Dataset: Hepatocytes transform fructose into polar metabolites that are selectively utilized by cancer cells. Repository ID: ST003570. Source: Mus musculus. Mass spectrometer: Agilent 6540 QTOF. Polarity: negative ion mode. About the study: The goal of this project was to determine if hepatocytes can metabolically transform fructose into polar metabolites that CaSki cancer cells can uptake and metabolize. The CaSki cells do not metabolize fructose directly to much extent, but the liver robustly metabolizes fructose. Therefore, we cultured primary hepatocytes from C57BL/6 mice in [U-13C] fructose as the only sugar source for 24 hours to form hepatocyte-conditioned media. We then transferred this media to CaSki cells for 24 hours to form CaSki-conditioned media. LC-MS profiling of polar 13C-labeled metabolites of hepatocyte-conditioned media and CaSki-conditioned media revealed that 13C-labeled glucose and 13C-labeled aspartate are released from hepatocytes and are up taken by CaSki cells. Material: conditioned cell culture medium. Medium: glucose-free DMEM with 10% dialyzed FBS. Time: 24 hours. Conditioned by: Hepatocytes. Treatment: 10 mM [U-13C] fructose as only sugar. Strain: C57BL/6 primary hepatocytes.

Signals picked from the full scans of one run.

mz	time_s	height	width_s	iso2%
195.992	430	9.9e2	9	-
489.039	430	9.6e2	6	-
200.944	430	8.8e2	5	-
388.000	430	8.3e2	14	-
227.203	430	7.2e2	7	-
256.240	431	1.7e3	50	-
295.093	431	1.6e3	11	-
573.117	432	2.7e3	15	-
383.034	432	2.3e3	9	-
214.836	432	1.4e3	103	-
453.970	432	1.2e3	7	-
340.034	432	1.2e3	15	-
218.030	432	1.1e3	6	-
348.159	432	1.1e3	9	-
423.213	432	9.9e2	7	-
429.955	432	8.0e2	12	-
212.010	432	8.0e2	10	-
595.096	432	7.3e2	10	-
348.010	433	2.8e3	14	-
565.236	433	1.4e3	28	-
404.110	433	1.1e3	14	-
147.040	433	1.1e3	7	-
410.120	434	1.4e3	15	-
283.068	434	1.2e3	27	-
121.034	434	1.1e3	32	-
158.994	434	1.0e3	9	-
427.093	434	9.5e2	8	-
189.946	434	8.7e2	6	-
467.086	434	8.3e2	5	-
312.019	434	7.9e2	8	-
364.144	434	7.7e2	10	-
396.172	434	7.7e2	8	-
648.975	434	6.8e2	7	-
395.112	435	1.8e3	31	-
363.983	435	9.4e2	15	-
519.948	435	8.9e2	18	-
575.112	435	7.4e2	7	-
413.984	436	1.5e3	17	-
89.036	436	1.2e3	8	-
383.124	436	1.0e3	10	-
453.976	436	1.0e3	8	-
490.969	436	8.9e2	22	-
72.969	436	8.5e2	11	-
564.236	436	8.4e2	17	-
146.980	436	8.0e2	11	-
235.959	437	1.0e3	11	-
982.007	437	9.4e2	29	-
227.207	437	9.3e2	11	-
125.052	437	8.6e2	8	-
173.082	438	1.2e3	10	-
272.922	438	1.2e3	9	-
58.030	438	1.2e3	53	-
245.115	438	1.1e3	9	-
338.908	438	7.9e2	8	-
396.161	438	7.2e2	6	-
329.101	439	9.6e2	11	-
285.977	440	1.1e3	10	-
272.930	440	9.0e2	9	-
245.041	441	1.7e3	7	-
225.061	441	1.4e3	6	-
245.038	442	1.7e3	8	-
250.040	443	1.4e3	10	-
57.058	443	1.1e3	58	-
565.229	443	8.8e2	7	-
284.272	444	1.5e3	89	-
178.845	444	1.4e3	24	-
358.166	444	1.2e3	20	-
132.869	444	9.5e2	28	-
494.974	444	8.9e2	38	-
180.928	444	7.4e2	12	-
199.171	444	6.8e2	5	-
289.053	445	1.6e3	39	-
146.982	445	1.0e3	27	-
134.870	446	1.2e3	21	-
150.096	446	9.8e2	7	-
280.985	446	9.4e2	17	-
435.806	446	9.1e2	24	-
169.097	446	7.0e2	5	-
157.127	446	6.8e2	8	-
167.966	447	1.6e3	44	-
189.944	447	1.1e3	34	-
294.077	447	8.9e2	17	-
197.061	447	7.1e2	10	-
444.984	448	1.1e3	12	-
74.964	449	1.1e3	28	-
114.999	449	8.9e2	17	-
238.981	450	1.4e3	66	-
440.864	450	1.1e3	35	-
158.989	450	8.6e2	16	-
196.055	450	8.4e2	10	-
149.006	450	8.3e2	5	-
240.996	450	8.2e2	12	-
200.070	451	1.3e3	11	-
214.834	451	1.1e3	8	-
106.006	451	1.1e3	34	-
95.063	451	9.5e2	25	-
199.065	451	9.0e2	17	-
195.053	452	3.0e3	14	-
272.924	452	1.1e3	16	-
506.838	452	8.6e2	17	-
437.804	452	8.1e2	12	-
272.027	452	7.2e2	21	-
191.001	452	7.0e2	12	-
145.075	453	1.7e3	43	-
288.900	453	1.5e3	17	-
247.074	453	1.1e3	6	-
158.994	453	7.7e2	13	-
334.900	454	2.7e3	35	-
117.960	454	1.0e3	18	-
246.910	454	7.7e2	6	-
416.847	455	1.9e3	33	-
250.034	455	1.4e3	19	-
280.989	456	8.6e2	11	-
246.907	456	7.5e2	12	-
350.873	457	2.9e3	45	-
128.034	457	1.1e3	23	-
982.004	458	9.9e2	42	-
131.043	458	6.9e2	14	-
196.941	459	2.4e3	85	-
456.839	459	1.3e3	43	-
127.900	460	6.9e2	12	-
380.165	462	1.3e3	14	-
225.061	462	1.2e3	10	-
472.811	462	9.2e2	24	-
522.810	462	8.9e2	25	-
437.806	462	8.3e2	12	-
180.840	462	7.6e2	41	-
416.843	463	1.6e3	22	-
256.239	463	1.4e3	57	-
140.940	463	7.2e2	10	-
538.782	463	7.0e2	5	-
209.077	464	1.1e3	13	-
628.778	464	7.9e2	22	-
185.188	465	1.1e3	10	-
117.959	465	8.3e2	12	-
426.841	465	8.2e2	40	-
181.074	466	2.1e3	23	-
164.042	467	1.4e3	9	-
260.889	467	1.4e3	18	-
169.098	467	9.1e2	22	-
102.056	467	7.4e2	6	-
212.836	468	1.0e3	12	-
350.125	468	9.9e2	14	-
544.970	468	7.9e2	38	-
168.045	468	6.9e2	11	-
288.897	469	1.4e3	16	-
211.076	469	9.4e2	30	-
132.870	469	9.4e2	38	-
133.015	469	8.6e2	32	-
284.268	470	1.0e3	12	-
281.254	470	7.1e2	8	-
220.892	471	2.1e3	27	-
140.981	471	1.5e3	18	-
169.056	471	7.9e2	9	-
364.159	472	2.1e3	15	-
140.984	472	1.3e3	10	-
366.852	472	9.6e2	7	-
262.059	472	8.8e2	14	-
92.114	472	7.2e2	5	-
432.821	473	1.4e3	36	-
172.965	473	1.3e3	9	-
200.058	473	9.9e2	12	-
294.185	473	9.8e2	23	-
158.993	473	8.8e2	7	-
179.065	474	2.7e3	4	-
472.816	474	1.0e3	13	-
435.805	474	9.6e2	11	-
145.982	475	1.4e3	28	-
178.843	475	1.3e3	12	-
200.944	478	2.6e3	78	-
230.989	478	1.2e3	46	-
238.980	478	9.5e2	8	-
146.981	478	6.9e2	47	-
260.894	479	1.3e3	11	-
180.845	479	7.4e2	13	-
320.095	480	1.9e3	9	-
95.063	480	8.5e2	8	-
328.903	480	7.3e2	16	-
538.786	480	6.8e2	15	-
326.854	481	1.5e3	40	-
366.848	481	1.2e3	43	-
494.974	481	1.0e3	41	-
115.002	481	7.3e2	12	-
342.831	481	7.0e2	13	-
260.889	482	1.7e3	12	-
490.970	482	1.1e3	50	-
438.965	482	8.5e2	6	-
117.052	483	1.5e3	7	-
284.274	483	1.1e3	14	-
280.986	483	9.2e2	21	-
105.940	483	7.9e2	12	-
127.898	483	7.8e2	48	-
304.872	484	1.1e3	66	-
167.962	484	9.1e2	22	-
982.008	484	8.9e2	6	-
428.838	484	8.8e2	29	-
288.895	484	7.9e2	7	-
180.994	484	7.1e2	18	-
151.002	485	1.6e3	11	-
106.005	485	9.8e2	38	-
212.839	485	9.3e2	20	-
206.919	485	9.2e2	14	-
87.012	485	7.7e2	6	-
338.911	486	1.0e3	78	-
328.908	486	8.7e2	13	-
294.908	486	8.0e2	7	-
284.271	487	1.0e3	13	-
358.140	487	8.2e2	31	-
479.266	487	7.4e2	5	-
324.980	488	1.7e3	74	-
128.037	488	1.3e3	74	-
183.937	488	8.9e2	8	-
437.805	488	8.8e2	32	-
145.106	488	8.7e2	11	-
95.063	488	8.2e2	38	-
267.029	488	7.5e2	7	-
322.084	489	1.8e3	11	-
185.191	489	1.5e3	10	-
444.977	489	1.4e3	51	-
317.030	490	2.7e3	12	-
333.003	490	1.3e3	15	-
206.053	490	1.1e3	46	-
114.995	490	1.1e3	15	-
194.051	490	1.1e3	7	-
325.092	490	1.0e3	27	-
152.058	490	8.7e2	8	-
275.061	490	6.8e2	6	-
322.082	491	2.0e3	22	-
207.061	491	1.9e3	16	-
162.053	491	1.8e3	20	-
114.028	491	1.5e3	17	-
147.047	491	1.0e3	18	-
99.006	491	1.0e3	20	-
110.047	491	1.0e3	23	-
187.088	491	9.8e2	13	-
349.164	491	9.5e2	19	-
176.047	491	8.6e2	9	-
550.185	491	8.5e2	6	-
143.102	491	8.0e2	12	-
151.995	491	7.2e2	8	-
115.032	492	2.7e3	21	-
112.987	492	2.4e3	53	-
219.047	492	2.2e3	19	-
89.103	492	1.9e3	22	-
204.052	492	1.5e3	12	-
222.051	492	1.3e3	17	-
151.053	492	1.3e3	22	-
158.982	492	1.3e3	12	-
134.047	492	1.2e3	17	-
127.000	492	1.1e3	29	-
153.058	492	9.9e2	16	-
559.220	492	9.6e2	13	-
156.026	492	8.1e2	16	-
141.017	493	2.8e3	13	-
244.918	493	1.9e3	18	-
280.071	493	1.7e3	41	-
73.019	493	1.7e3	13	-
553.196	493	1.4e3	12	-
473.243	493	1.3e3	19	-
148.055	493	1.1e3	20	-
243.065	493	1.0e3	9	-
139.000	493	8.2e2	8	-
130.012	493	8.1e2	15	-
135.043	493	7.8e2	10	-
128.000	493	7.4e2	8	-
201.044	494	2.7e3	22	-
207.059	494	2.0e3	16	-
148.052	494	1.0e3	8	-
556.200	494	1.0e3	11	-
479.263	494	7.9e2	18	-
377.005	494	7.9e2	8	-
394.979	495	2.9e3	289	-
364.146	495	1.6e3	19	-
107.037	495	1.3e3	19	-
251.057	495	8.2e2	13	-
216.834	495	6.8e2	9	-
230.988	496	1.2e3	19	-
361.134	496	1.0e3	19	-
165.059	497	1.7e3	10	-
139.008	497	1.1e3	6	-
145.983	497	9.7e2	26	-
240.992	497	6.9e2	9	-
340.989	497	6.9e2	7	-
172.981	497	6.8e2	7	-
178.845	498	1.2e3	25	-
982.004	498	1.1e3	194	-
194.992	499	2.3e3	190	-
328.911	499	8.9e2	9	-
350.872	499	8.7e2	16	-
286.092	500	1.1e3	12	-
243.057	500	8.3e2	4	-
176.845	500	7.5e2	14	-
342.829	500	7.3e2	12	-
366.851	500	7.3e2	10	-
304.876	501	1.3e3	13	-
145.980	501	9.9e2	8	-
256.244	501	8.9e2	15	-
159.066	502	1.0e3	12	-
183.939	502	8.5e2	6	-
193.037	502	7.6e2	11	-
490.971	504	9.6e2	32	-
320.849	504	9.2e2	20	-
284.269	504	8.8e2	21	-
236.866	504	8.2e2	9	-
212.837	505	8.6e2	15	-
126.908	505	7.5e2	12	-
326.858	506	8.3e2	13	-
237.124	507	7.4e2	11	-
203.033	507	6.8e2	10	-
202.038	508	2.2e3	12	-
259.096	509	1.7e3	9	-
261.004	509	1.2e3	18	-
299.263	509	9.5e2	8	-
195.049	509	8.6e2	5	-
175.063	509	7.5e2	14	-
266.017	509	7.4e2	14	-
204.039	510	2.4e3	12	-
275.066	510	9.2e2	13	-
158.045	511	1.8e3	11	-
147.041	511	8.5e2	10	-
135.037	511	7.8e2	4	-
294.179	511	7.1e2	12	-
238.981	512	1.6e3	33	-
158.984	512	1.5e3	11	-
312.122	512	1.3e3	10	-
426.843	512	7.1e2	38	-
107.935	512	7.0e2	82	-
179.166	513	1.1e3	6	-
294.185	513	8.8e2	18	-
264.007	513	8.0e2	11	-
307.093	514	1.1e3	9	-
349.168	514	8.2e2	12	-
222.894	515	8.8e2	17	-
320.850	515	8.0e2	11	-
183.940	517	7.4e2	11	-
178.843	517	7.0e2	10	-
260.903	518	1.8e3	11	-
140.980	518	1.2e3	8	-
159.978	518	1.0e3	7	-
214.837	518	9.7e2	24	-
148.053	518	8.7e2	32	-
184.932	519	1.5e3	13	-
161.958	519	1.3e3	11	-
286.092	519	9.2e2	9	-
280.991	520	1.3e3	10	-
128.032	520	9.9e2	7	-
349.161	520	8.8e2	8	-
312.128	520	7.3e2	10	-
426.842	520	7.2e2	9	-
223.046	521	2.8e3	13	-
473.245	521	1.4e3	24	-
107.037	522	1.4e3	22	-
191.004	522	7.7e2	12	-
141.018	523	2.4e3	19	-
222.037	523	8.6e2	11	-
244.061	523	8.0e2	14	-
106.006	523	7.2e2	43	-
104.036	524	2.7e3	15	-
60.017	524	2.4e3	18	-
201.042	524	2.2e3	10	-
158.979	524	2.1e3	11	-
134.047	524	1.6e3	20	-
372.287	524	1.4e3	15	-
555.204	524	1.2e3	11	-
279.015	524	1.1e3	9	-
552.192	524	1.0e3	10	-
328.102	524	9.7e2	23	-
286.088	524	9.4e2	18	-
57.032	524	8.3e2	9	-
212.839	524	7.9e2	24	-
102.029	525	2.5e3	17	-
553.196	525	2.5e3	9	-
158.977	525	2.3e3	14	-
311.131	525	2.3e3	10	-
261.007	525	1.9e3	19	-
556.206	525	1.9e3	8	-
313.136	525	1.6e3	14	-
207.061	525	1.4e3	18	-
151.054	525	1.4e3	12	-
195.050	525	1.3e3	19	-
547.174	525	1.2e3	9	-
361.132	525	1.1e3	17	-
289.054	525	1.1e3	9	-
552.198	525	1.0e3	9	-
110.046	525	1.0e3	24	-
280.996	525	9.6e2	9	-
479.268	525	9.6e2	10	-
395.986	525	8.4e2	23	-
125.024	525	8.1e2	15	-
145.980	525	7.9e2	7	-
282.038	525	7.8e2	5	-
153.060	525	7.8e2	19	-
264.017	525	7.7e2	13	-
551.194	525	7.7e2	11	-
99.007	525	7.2e2	20	-
428.834	525	7.2e2	7	-
87.010	526	2.3e3	14	-
364.142	526	2.0e3	15	-
238.983	526	1.7e3	15	-
559.215	526	1.5e3	12	-
